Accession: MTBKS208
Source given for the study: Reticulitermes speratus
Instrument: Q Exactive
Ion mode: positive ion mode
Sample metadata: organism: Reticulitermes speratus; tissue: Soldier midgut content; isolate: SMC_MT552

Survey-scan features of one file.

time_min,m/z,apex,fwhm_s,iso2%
46.22,938.804,2.6e4,7,-
46.25,813.696,5.6e4,17,-
46.25,884.772,4.4e4,11,-
46.25,239.200,2.6e4,166,-
46.31,839.710,8.7e4,20,23
46.31,853.717,3.3e4,15,-
46.34,877.727,9.2e4,15,-
46.34,401.262,2.5e4,54,-
46.34,355.284,2.4e4,60,-
46.34,597.804,2.3e4,84,-
46.37,304.230,6.0e4,35,-
46.37,281.247,2.3e4,73,-
46.40,803.653,2.8e4,38,-
46.43,903.742,1.2e5,10,-
46.43,788.448,3.2e4,22,-
46.47,380.017,3.9e4,98,-
46.47,304.309,2.7e4,49,-
46.50,865.726,5.1e4,20,-
46.50,554.870,2.4e4,38,-
46.50,537.536,2.1e4,71,-
46.61,895.715,8.4e4,10,-
46.61,973.749,4.1e4,6,-
46.64,952.819,8.9e4,10,32
46.64,310.977,3.4e4,107,-
46.64,304.271,2.8e4,18,-
46.67,295.152,2.8e4,17,-
46.67,872.543,2.5e4,25,-
46.69,907.716,5.6e4,23,-
46.73,304.191,2.7e4,26,-
46.80,387.952,2.1e4,44,-
46.82,790.590,3.1e4,48,-
46.82,310.841,2.4e4,20,-
46.85,465.335,2.3e4,58,-
46.85,287.238,2.2e4,26,-
46.88,952.819,1.0e5,10,-
46.88,817.670,7.3e4,12,-
46.88,305.216,2.7e4,173,-
46.93,432.281,2.6e4,19,-
46.93,336.105,2.2e4,61,-
46.93,490.317,2.2e4,40,-
46.96,549.488,4.6e4,9,-
46.96,408.051,3.2e4,87,-
46.96,663.454,2.5e4,86,-
46.96,231.159,2.5e4,72,-
47.00,347.993,2.7e4,49,-
47.00,292.154,2.2e4,64,-
47.03,421.150,4.3e4,89,-
47.03,304.302,3.4e4,48,-
47.03,581.830,2.3e4,87,-
47.03,571.461,2.2e4,32,-
47.03,303.217,2.2e4,120,-
47.10,226.180,2.9e4,226,-
47.10,575.504,2.6e4,8,-
47.13,318.228,2.4e4,98,-
47.13,279.232,2.3e4,30,-
47.16,810.756,1.3e5,21,-
47.16,928.828,5.1e4,14,-
47.16,831.686,3.5e4,19,-
47.16,912.804,2.7e4,16,-
47.16,446.120,2.4e4,20,-
47.16,263.091,2.3e4,101,-
47.19,304.267,7.2e4,180,-
47.19,841.727,5.6e4,17,-
47.19,269.063,3.9e4,92,-
47.19,320.207,2.5e4,152,-
47.19,279.151,2.3e4,46,-
47.19,236.113,2.2e4,60,-
47.19,380.056,2.1e4,72,-
47.22,363.967,3.3e4,48,-
47.22,530.870,2.7e4,13,-
47.22,513.090,2.2e4,64,-
47.26,254.211,2.4e4,112,-
47.29,377.320,3.0e4,8,-
47.36,812.763,2.6e4,9,-
47.38,304.230,7.0e4,44,-
47.38,304.234,5.0e4,22,-
47.41,533.341,2.1e4,13,-
47.44,926.818,1.2e5,13,-
47.44,893.758,7.1e4,17,-
47.44,947.747,4.2e4,27,-
47.50,571.461,2.4e4,17,-
47.52,457.272,2.9e4,19,-
47.52,498.043,2.2e4,16,-
47.55,911.737,5.5e4,21,-
47.61,914.819,7.2e4,16,24
47.65,229.143,2.4e4,157,-
47.65,533.341,2.1e4,9,-
47.79,468.305,4.2e4,11,-
47.79,269.175,2.6e4,28,-
47.82,280.162,1.3e5,1614,-
47.82,926.819,6.9e4,8,-
47.82,982.710,4.6e4,10,-
47.82,452.322,3.9e4,14,-
47.82,260.194,3.9e4,139,-
47.82,241.216,3.8e4,28,-
47.82,235.190,2.9e4,86,-
47.82,237.164,2.9e4,17,-
47.82,401.262,2.5e4,31,-
47.82,313.274,2.4e4,40,-
47.82,304.199,2.4e4,24,-
